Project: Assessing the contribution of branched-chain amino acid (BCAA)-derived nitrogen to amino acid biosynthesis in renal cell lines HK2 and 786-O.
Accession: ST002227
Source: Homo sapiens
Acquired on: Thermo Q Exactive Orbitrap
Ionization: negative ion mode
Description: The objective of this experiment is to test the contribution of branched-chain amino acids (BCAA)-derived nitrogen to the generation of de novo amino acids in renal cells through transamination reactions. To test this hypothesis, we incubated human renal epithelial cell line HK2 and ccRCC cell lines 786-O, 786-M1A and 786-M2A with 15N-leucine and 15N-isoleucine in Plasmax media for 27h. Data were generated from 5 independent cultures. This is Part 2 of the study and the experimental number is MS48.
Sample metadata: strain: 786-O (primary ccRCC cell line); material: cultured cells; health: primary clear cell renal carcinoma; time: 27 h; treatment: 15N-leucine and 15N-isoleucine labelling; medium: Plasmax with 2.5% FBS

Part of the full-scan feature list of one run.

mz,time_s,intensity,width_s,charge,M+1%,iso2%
177.033,393,6.3e4,29,-,-,-
347.137,393,6.2e4,31,-,-,-
440.678,393,6.0e4,22,-,-,-
268.800,394,7.1e5,40,-,-,-
313.907,394,6.8e5,28,-,-,-
169.098,394,6.7e5,17,1,10,-
215.041,394,5.5e5,11,-,-,-
154.947,394,4.7e5,38,-,-,-
234.930,394,4.4e5,28,-,-,-
174.946,394,4.3e5,25,-,-,-
150.886,394,3.5e5,38,-,-,-
440.871,394,3.1e5,16,-,-,-
140.010,394,2.7e5,11,-,-,-
396.864,394,2.3e5,18,1,34,-
439.874,394,1.9e5,15,-,-,-
272.794,394,1.9e5,34,-,-,-
306.076,394,1.5e5,11,-,-,-
207.978,394,1.4e5,10,-,-,-
209.975,394,1.3e5,7,-,-,-
560.589,394,1.2e5,22,-,-,-
233.933,394,1.2e5,29,-,-,-
316.901,394,1.1e5,25,-,-,-
474.841,394,1.1e5,9,-,-,-
469.001,394,1.1e5,9,-,-,-
205.074,394,9.6e4,19,-,-,-
162.842,394,9.3e4,11,-,-,-
302.927,394,9.3e4,19,-,-,-
262.783,394,9.0e4,16,-,-,-
370.868,394,8.8e4,29,-,-,-
484.878,394,8.7e4,13,-,-,-
138.875,394,8.0e4,11,-,-,-
235.930,394,7.8e4,23,-,-,-
483.881,394,7.0e4,13,-,-,-
253.015,394,6.5e4,12,-,-,-
284.774,394,6.0e4,19,-,-,-
207.071,394,5.4e4,9,-,-,-
479.887,394,5.4e4,10,-,-,-
130.889,396,7.1e5,28,1,12,36
128.892,396,6.1e5,27,-,-,-
132.946,396,3.7e5,32,-,-,-
234.921,396,2.4e5,37,-,-,-
356.914,396,1.6e5,23,-,-,-
96.960,396,1.4e5,10,-,-,-
154.880,396,1.3e5,33,-,-,-
355.918,396,9.1e4,20,-,-,-
164.839,396,9.0e4,6,-,-,-
458.882,396,9.0e4,16,-,-,-
78.959,396,8.9e4,32,-,-,-
517.851,396,8.0e4,7,-,-,-
421.929,396,7.8e4,11,-,-,-
562.855,396,7.2e4,10,-,-,-
395.867,396,6.9e4,14,-,-,-
510.874,396,6.2e4,13,-,-,-
92.925,396,5.7e4,23,-,-,-
264.780,396,5.3e4,16,-,-,-
311.911,397,7.1e5,28,-,-,-
152.883,397,3.8e5,36,-,-,-
310.901,397,2.4e5,35,-,-,-
196.064,397,1.5e5,38,-,-,-
76.970,397,1.2e5,5,-,-,-
358.911,397,8.2e4,19,-,-,-
413.878,397,7.3e4,18,-,-,-
301.931,397,6.6e4,16,-,-,-
436.888,397,6.3e4,19,-,-,-
260.786,397,5.7e4,11,-,-,-
155.946,397,5.3e4,16,-,-,-
382.901,397,5.2e4,14,-,-,-
210.841,398,2.0e5,46,-,-,-
406.901,398,1.9e5,30,-,-,-
208.845,398,1.5e5,41,-,-,-
292.891,398,1.4e5,33,-,-,-
212.838,398,1.2e5,20,-,-,-
108.902,398,1.2e5,40,-,-,-
441.871,398,1.1e5,15,-,-,-
144.869,399,3.3e5,28,-,-,-
96.977,399,1.4e5,14,-,-,-
306.012,399,8.1e4,15,-,-,-
242.960,399,6.2e4,15,-,-,-
202.828,399,5.9e4,8,-,-,-
146.866,401,3.4e5,25,-,-,-
315.904,401,2.0e5,28,-,-,-
112.017,401,1.7e5,11,-,-,-
255.938,401,6.0e4,24,-,-,-
419.932,401,5.2e4,5,-,-,-
251.944,402,2.6e5,33,-,-,-
257.924,402,2.2e5,27,-,-,-
199.953,402,1.8e5,30,-,-,-
346.890,402,1.5e5,29,-,-,-
434.891,402,1.2e5,21,-,-,-
334.912,402,1.1e5,30,-,-,-
216.964,402,1.0e5,28,-,-,-
435.891,402,7.8e4,18,-,-,-
357.915,402,6.9e4,18,-,-,-
278.936,402,6.6e4,19,-,-,-
276.931,403,7.3e5,29,-,-,-
329.922,403,6.9e5,32,-,-,-
254.938,403,4.2e5,33,-,-,-
197.957,403,4.0e5,30,-,-,-
253.941,403,2.0e5,32,-,-,-
277.930,403,1.3e5,28,-,-,-
148.863,403,1.1e5,28,-,-,-
129.892,403,9.7e4,18,-,-,-
433.895,403,7.8e4,16,-,-,-
304.015,403,7.1e4,23,-,-,-
87.972,403,6.4e4,13,-,-,-
275.934,404,2.0e5,27,-,-,-
200.950,404,1.1e5,30,-,-,-
178.054,404,9.5e4,48,-,-,-
238.006,404,5.3e4,21,-,-,-
278.928,406,8.0e4,24,-,-,-
328.924,406,6.0e4,20,-,-,-
259.920,407,1.6e5,30,-,-,-
212.882,407,5.9e4,22,-,-,-
110.899,408,7.4e4,29,-,-,-
260.917,410,8.7e4,28,-,-,-
348.887,410,6.3e4,20,-,-,-
142.972,411,1.2e5,23,-,-,-
195.975,411,9.4e4,23,-,-,-
193.978,411,6.1e4,19,-,-,-
150.889,412,1.6e5,53,-,-,-
102.019,412,7.1e4,20,-,-,-
262.013,415,6.3e4,11,-,-,-
405.990,415,5.3e4,13,-,-,-
197.972,415,5.2e4,18,-,-,-
223.043,416,2.6e5,17,-,-,-
130.050,416,1.2e5,49,-,-,-
140.975,416,9.5e4,24,-,-,-
117.019,417,3.5e5,23,-,-,-
183.081,417,2.3e5,42,-,-,-
112.985,417,2.3e5,43,-,-,-
87.008,417,2.3e5,39,-,-,-
260.016,417,1.6e5,15,-,-,-
116.035,417,1.2e5,33,-,-,-
142.050,417,1.2e5,29,-,-,-
128.900,417,8.7e4,32,-,-,-
216.042,417,8.5e4,8,-,-,-
320.006,417,6.5e4,10,-,-,-
301.020,419,8.5e4,10,-,-,-
145.050,419,7.9e4,35,-,-,-
360.010,419,6.6e4,9,-,-,-
283.029,420,6.4e5,23,-,-,-
112.023,420,3.7e5,5,-,-,-
249.125,420,2.6e5,11,-,-,-
282.033,420,1.9e5,24,-,-,-
254.033,420,1.6e5,14,-,-,-
88.004,420,1.5e5,14,-,-,-
321.002,420,1.2e5,23,-,-,-
373.943,420,8.5e4,13,-,-,-
248.129,420,8.3e4,9,-,-,-
232.050,420,7.8e4,11,-,-,-
163.024,420,7.0e4,21,-,-,-
144.066,420,5.8e4,14,-,-,-
112.999,420,5.2e4,20,-,-,-
212.928,421,4.5e5,8,-,-,-
391.025,421,4.3e5,9,-,-,-
319.005,421,3.8e5,23,-,-,-
89.024,421,3.7e5,71,-,-,-
302.017,421,2.9e5,16,-,-,-
208.923,421,1.4e5,8,-,-,-
269.057,421,1.3e5,9,-,-,-
212.935,421,1.2e5,8,-,-,-
369.949,421,1.2e5,13,-,-,-
392.021,421,1.2e5,8,-,-,-
313.047,421,1.0e5,6,-,-,-
429.904,421,1.0e5,11,-,-,-
318.009,421,1.0e5,20,-,-,-
390.028,421,1.0e5,6,-,-,-
208.902,421,8.6e4,6,-,-,-
256.029,421,8.2e4,10,-,-,-
427.908,421,6.3e4,11,-,-,-
438.983,421,6.2e4,9,-,-,-
245.042,422,3.1e5,21,-,-,-
361.006,422,2.7e5,25,-,-,-
469.001,422,2.2e5,9,1,46,-
270.898,422,1.6e5,37,-,-,-
113.024,422,1.6e5,19,-,-,-
76.970,422,1.4e5,16,-,-,-
308.115,422,1.4e5,10,-,-,-
371.946,422,1.3e5,14,-,-,-
242.103,422,1.3e5,11,-,-,-
96.973,422,1.1e5,14,-,-,-
417.063,422,1.0e5,11,-,-,-
247.039,422,9.7e4,13,-,-,-
208.926,422,9.0e4,8,-,-,-
118.899,422,7.7e4,28,-,-,-
108.937,422,7.1e4,8,-,-,-
269.900,422,6.4e4,8,-,-,-
209.938,422,6.1e4,10,-,-,-
416.111,422,5.7e4,9,-,-,-
244.058,424,6.1e5,10,1,5,-
179.055,424,3.3e5,18,1,14,-
329.152,424,2.8e5,13,1,33,-
575.110,424,2.3e5,8,-,-,-
208.028,424,2.3e5,14,-,-,-
131.034,424,1.1e5,30,-,-,-
290.059,424,9.3e4,11,-,-,-
191.019,424,8.7e4,9,-,-,-
431.902,424,8.5e4,11,-,-,-
284.267,424,7.4e4,64,-,-,-
203.092,424,5.7e4,9,-,-,-
545.821,424,5.5e4,10,-,-,-
273.100,425,5.5e5,13,1,14,35
162.040,425,4.1e5,9,-,-,-
345.010,425,1.9e5,14,-,-,-
576.108,425,1.4e5,6,-,-,-
256.059,425,1.3e5,13,-,-,-
328.167,425,1.2e5,8,-,-,-
327.130,425,1.2e5,9,-,-,-
347.007,425,9.8e4,11,-,-,-
118.951,425,9.3e4,50,-,-,-
143.034,425,8.2e4,19,-,-,-
119.034,425,7.9e4,8,-,-,-
239.128,425,7.5e4,24,-,-,-
316.139,425,6.1e4,10,-,-,-
114.056,426,6.0e5,5,-,-,-
287.073,426,2.0e5,10,-,-,-
159.040,426,1.8e5,9,-,-,-
189.076,426,1.3e5,7,-,-,-
287.107,426,9.9e4,5,-,-,-
234.020,426,9.3e4,21,-,-,-
215.092,426,9.1e4,10,-,-,-
417.178,426,8.7e4,13,-,-,-
187.097,426,8.4e4,10,-,-,-
174.827,426,6.0e4,6,-,-,-
201.076,426,5.8e4,15,-,-,-
130.957,427,6.1e5,10,-,-,-
120.066,427,5.4e5,28,1,4,-
138.860,427,4.0e5,29,-,-,-
168.835,427,3.0e5,37,-,-,-
126.905,427,2.9e5,7,-,-,-
161.045,427,1.4e5,10,-,-,-
191.055,427,1.3e5,20,-,-,-
82.954,427,1.1e5,14,-,-,-
331.149,427,1.1e5,10,-,-,-
172.842,427,9.3e4,4,-,-,-
174.839,427,8.7e4,10,-,-,-
287.005,427,8.0e4,11,-,-,-
260.979,427,7.7e4,13,-,-,-
172.142,427,7.4e4,120,-,-,-
244.118,427,6.8e4,9,-,-,-
240.063,427,5.8e4,9,-,-,-
226.108,427,5.6e4,19,-,-,-
103.999,429,5.1e5,11,-,-,-
170.832,429,4.7e5,34,-,-,-
135.894,429,4.4e5,24,1,6,-
172.829,429,2.3e5,38,-,-,-
195.810,429,1.0e5,32,-,-,-
153.868,429,8.9e4,13,-,-,-
92.021,429,8.9e4,205,-,-,-
147.029,429,8.0e4,11,-,-,-
130.087,429,7.9e4,116,-,-,-
115.053,429,7.9e4,23,-,-,-
238.108,429,7.8e4,6,-,-,-
258.981,429,7.6e4,15,-,-,-
233.102,429,7.4e4,8,-,-,-
346.006,429,7.0e4,10,-,-,-
290.087,429,5.6e4,14,-,-,-
100.985,430,7.9e5,9,-,-,-
173.828,430,5.3e5,33,-,-,-
76.970,430,2.0e5,10,-,-,-
154.036,430,1.9e5,123,-,-,-
213.078,430,1.3e5,205,-,-,-
174.828,430,9.9e4,32,-,-,-
176.843,430,6.6e4,38,-,-,-
199.804,430,6.4e4,22,-,-,-
259.075,430,5.6e4,11,-,-,-
125.097,431,8.1e4,120,-,-,-
199.133,431,6.4e4,106,-,-,-
309.033,431,6.0e4,11,-,-,-
256.093,432,1.4e5,14,-,-,-
238.024,432,1.3e5,16,-,-,-
206.103,432,9.3e4,22,-,-,-
176.825,432,6.4e4,14,-,-,-
76.959,432,6.0e4,10,-,-,-
131.071,432,5.8e4,19,-,-,-
85.029,434,2.3e5,27,-,-,-
197.807,434,1.2e5,24,-,-,-
219.163,434,8.2e4,15,-,-,-
240.021,434,6.2e4,14,-,-,-
129.092,435,5.1e5,68,-,-,-
160.097,435,1.8e5,18,-,-,-
202.048,435,1.4e5,16,-,-,-
114.936,435,1.3e5,24,-,-,-
158.982,435,9.8e4,19,-,-,-
219.184,435,9.5e4,18,-,-,-
341.170,435,6.8e4,15,-,-,-
264.946,436,5.3e4,18,-,-,-
114.056,437,7.0e5,20,1,7,-
141.016,437,1.1e5,14,-,-,-
204.087,437,7.0e4,19,-,-,-
138.019,439,6.4e5,13,-,-,-
157.036,439,2.6e5,24,-,-,-
224.803,439,1.1e5,45,-,-,-
219.186,439,9.0e4,13,-,-,-
185.006,439,7.2e4,19,-,-,-
85.029,440,2.3e5,26,-,-,-
246.980,441,5.4e4,31,-,-,-
180.925,444,8.5e4,38,-,-,-
135.970,445,1.8e5,38,-,-,-
224.979,445,8.6e4,23,-,-,-
149.045,445,5.3e4,36,-,-,-
132.923,445,5.3e4,14,-,-,-
165.005,446,2.4e5,27,-,-,-
138.860,446,2.1e5,22,-,-,-
139.026,446,9.9e4,19,-,-,-
335.048,448,5.9e5,14,1,10,-
166.012,448,2.6e5,24,-,-,-
189.002,448,1.3e5,18,-,-,-
213.185,448,7.5e4,228,-,-,-
168.018,449,1.6e5,20,-,-,-
183.015,449,1.5e5,82,-,-,-
213.783,449,1.1e5,22,-,-,-
251.998,449,5.9e4,17,-,-,-
228.994,449,5.4e4,19,-,-,-
230.016,449,5.3e4,20,-,-,-
138.019,450,6.5e5,13,-,-,-
154.087,450,1.8e5,164,-,-,-
219.166,450,7.9e4,18,-,-,-
167.013,450,7.7e4,19,-,-,-
228.054,450,7.5e4,20,-,-,-
167.014,450,6.4e4,13,-,-,-
175.825,450,5.5e4,28,-,-,-
219.163,452,9.0e4,28,-,-,-
346.878,452,8.7e4,28,-,-,-
220.992,452,6.0e4,18,-,-,-
211.785,452,5.7e4,20,-,-,-
215.781,453,7.0e4,26,-,-,-
352.861,453,5.4e4,26,-,-,-
119.947,455,1.0e5,65,-,-,-
226.800,455,9.4e4,56,-,-,-
286.890,457,6.3e4,39,-,-,-
121.029,458,7.2e5,39,-,-,-
219.141,458,5.7e4,27,-,-,-
246.897,459,7.2e4,36,-,-,-
138.019,460,6.4e5,6,-,-,-
78.919,460,1.2e5,27,-,-,-
94.992,460,6.0e4,5,-,-,-
111.020,463,2.5e5,9,-,-,-
160.014,463,5.7e4,20,-,-,-
114.056,464,4.1e5,13,-,-,-
95.976,464,3.6e5,8,-,-,-
260.997,464,1.6e5,31,-,-,-
146.965,466,2.2e5,24,-,-,-
134.894,467,4.5e5,13,-,-,-
259.058,467,9.5e4,22,-,-,-
95.976,468,3.9e5,13,-,-,-
85.029,468,2.0e5,9,-,-,-
76.970,469,2.3e5,44,-,-,-
262.995,469,1.7e5,29,-,-,-
164.038,469,1.1e5,22,-,-,-
203.053,469,7.4e4,19,-,-,-
244.066,472,1.4e5,29,-,-,-
112.017,472,5.8e4,14,-,-,-
138.019,473,6.6e5,5,-,-,-
121.029,474,7.1e5,17,-,-,-
142.050,474,6.0e4,22,-,-,-
154.947,477,6.6e5,24,-,-,-
138.019,478,6.0e5,5,-,-,-
114.056,478,3.9e5,5,-,-,-
223.797,478,3.4e5,78,-,-,-
126.905,478,2.7e5,11,-,-,-
264.160,478,6.2e4,122,-,-,-
111.020,479,2.2e5,28,-,-,-
267.024,481,1.0e5,19,-,-,-
253.092,481,8.4e4,20,-,-,-
173.081,482,1.5e5,27,-,-,-
173.092,483,1.4e5,21,-,-,-
221.800,485,2.6e5,82,-,-,-
122.967,486,1.2e5,93,-,-,-
76.970,487,2.8e5,10,-,-,-
90.971,487,2.7e5,65,-,-,-
225.795,487,2.0e5,78,-,-,-
140.978,487,8.6e4,81,-,-,-
94.993,487,6.8e4,14,-,-,-
126.905,489,2.6e5,5,-,-,-
146.965,490,4.9e5,54,-,-,-
168.049,490,1.1e5,180,-,-,-
244.170,490,6.5e4,121,-,-,-
318.095,491,5.8e4,22,-,-,-
95.980,492,3.4e5,27,-,-,-
142.917,492,1.0e5,82,-,-,-
174.961,492,6.8e4,61,-,-,-
94.993,492,6.3e4,13,-,-,-
125.900,494,7.7e5,97,-,-,-
138.019,494,6.4e5,18,-,-,-
114.936,494,2.2e5,143,-,-,-
234.921,494,1.1e5,71,-,-,-
332.858,494,7.8e4,74,-,-,-
127.897,495,3.0e5,64,-,-,-
196.902,495,5.6e4,55,-,-,-
170.996,496,4.5e5,47,-,-,-
126.905,496,3.1e5,13,-,-,-
254.881,498,1.7e5,91,-,-,-
252.883,498,1.5e5,87,-,-,-
206.949,498,8.8e4,74,-,-,-
228.931,499,3.8e5,68,-,-,-
400.867,499,1.1e5,60,-,-,-
377.982,499,5.6e4,60,-,-,-
312.913,500,9.0e4,55,-,-,-
76.970,503,2.8e5,21,-,-,-
